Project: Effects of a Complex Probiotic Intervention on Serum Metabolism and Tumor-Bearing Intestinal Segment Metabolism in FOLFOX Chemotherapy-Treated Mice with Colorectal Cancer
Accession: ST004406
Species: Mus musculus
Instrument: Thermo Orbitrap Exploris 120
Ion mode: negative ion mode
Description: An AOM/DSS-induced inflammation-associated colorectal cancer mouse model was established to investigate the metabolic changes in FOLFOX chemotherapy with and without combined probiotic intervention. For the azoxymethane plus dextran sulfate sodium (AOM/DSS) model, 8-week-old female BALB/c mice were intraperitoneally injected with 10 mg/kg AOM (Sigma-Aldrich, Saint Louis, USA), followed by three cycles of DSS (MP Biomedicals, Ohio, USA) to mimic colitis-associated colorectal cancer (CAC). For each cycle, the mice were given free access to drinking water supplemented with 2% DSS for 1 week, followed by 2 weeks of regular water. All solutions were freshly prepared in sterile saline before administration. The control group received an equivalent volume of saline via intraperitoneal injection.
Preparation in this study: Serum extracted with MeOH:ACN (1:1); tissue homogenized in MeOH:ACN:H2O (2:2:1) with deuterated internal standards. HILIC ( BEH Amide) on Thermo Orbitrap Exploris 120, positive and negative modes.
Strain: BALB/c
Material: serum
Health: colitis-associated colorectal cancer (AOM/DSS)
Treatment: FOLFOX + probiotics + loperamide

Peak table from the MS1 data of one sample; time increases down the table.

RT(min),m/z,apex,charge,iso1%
1.13,116.972,3.3e5,-,-
1.13,135.920,3.1e5,-,-
1.13,316.994,2.5e5,-,-
1.13,209.948,2.5e5,-,-
1.13,480.161,2.5e5,-,-
1.13,427.185,2.4e5,-,-
1.13,424.197,2.3e5,1,34
1.13,192.958,1.6e5,-,-
1.13,443.159,1.6e5,-,-
1.13,137.917,1.1e5,-,-
1.13,613.297,1.0e5,-,-
1.13,843.546,1.0e5,-,-
1.13,160.025,7.9e4,-,-
1.13,337.068,7.1e4,-,-
1.13,299.185,6.5e4,-,-
1.15,361.201,1.1e6,1,27
1.15,119.946,9.8e5,-,-
1.15,200.056,5.3e5,-,-
1.15,121.944,3.6e5,-,-
1.15,367.044,3.2e5,-,-
1.15,432.222,2.8e5,-,-
1.15,605.270,2.7e5,-,-
1.15,110.024,2.5e5,-,-
1.15,290.142,2.5e5,-,-
1.15,277.058,1.3e5,-,-
1.15,118.969,1.3e5,-,-
1.15,114.936,1.2e5,-,-
1.15,161.009,1.2e5,-,-
1.15,395.099,1.2e5,-,-
1.15,96.942,1.1e5,-,-
1.15,171.888,9.7e4,-,-
1.15,337.119,9.4e4,-,-
1.15,152.035,9.3e4,-,-
1.15,862.550,9.0e4,-,-
1.15,868.557,8.6e4,-,-
1.15,421.163,8.6e4,-,-
1.15,802.571,7.9e4,-,-
1.16,199.037,1.3e6,-,-
1.16,794.539,1.1e6,1,43
1.16,214.020,8.3e5,-,-
1.16,201.034,4.6e5,-,-
1.16,816.529,4.6e5,1,53
1.16,818.542,4.3e5,-,-
1.16,241.011,3.9e5,-,-
1.16,452.277,3.1e5,-,-
1.16,427.261,2.8e5,-,-
1.16,152.883,2.2e5,-,-
1.16,846.566,2.2e5,-,-
1.16,850.486,2.1e5,1,48
1.16,737.535,1.8e5,-,-
1.16,866.462,1.8e5,1,67
1.16,150.886,1.8e5,-,-
1.16,878.517,1.7e5,1,55
1.16,397.177,1.7e5,-,-
1.16,168.857,1.6e5,-,-
1.16,300.747,1.6e5,-,-
1.16,166.860,1.5e5,-,-
1.16,198.017,1.4e5,-,-
1.16,244.058,1.3e5,-,-
1.16,806.544,1.2e5,-,-
1.16,834.575,1.1e5,-,-
1.16,329.189,1.1e5,-,-
1.16,261.019,1.1e5,-,-
1.16,127.897,9.8e4,-,-
1.16,182.834,9.5e4,-,-
1.16,851.655,9.5e4,-,-
1.16,898.541,9.3e4,-,-
1.16,533.250,7.8e4,-,-
1.17,110.899,1.8e6,-,-
1.17,284.088,1.7e6,1,13
1.17,134.894,1.4e6,-,-
1.17,320.064,1.4e6,1,10
1.17,405.204,1.2e6,1,21
1.17,413.245,1.1e6,1,24
1.17,96.922,4.7e5,-,-
1.17,367.211,4.7e5,1,21
1.17,136.891,4.4e5,-,-
1.17,123.902,4.4e5,-,-
1.17,183.006,3.5e5,-,-
1.17,231.027,3.2e5,-,-
1.17,112.896,2.8e5,-,-
1.17,146.866,2.7e5,-,-
1.17,259.021,2.7e5,-,-
1.17,223.996,2.1e5,-,-
1.17,125.899,2.0e5,-,-
1.17,281.014,2.0e5,-,-
1.17,135.894,1.9e5,-,-
1.17,768.529,1.9e5,-,-
1.17,164.839,1.8e5,-,-
1.17,840.529,1.8e5,1,56
1.17,212.032,1.7e5,-,-
1.17,894.492,1.4e5,-,-
1.17,211.000,1.3e5,-,-
1.17,867.609,1.1e5,-,-
1.17,174.012,9.2e4,-,-
1.17,739.537,9.2e4,-,-
1.17,329.151,8.8e4,-,-
1.17,770.531,8.4e4,-,-
1.17,371.103,7.7e4,-,-
1.17,88.059,7.0e4,-,-
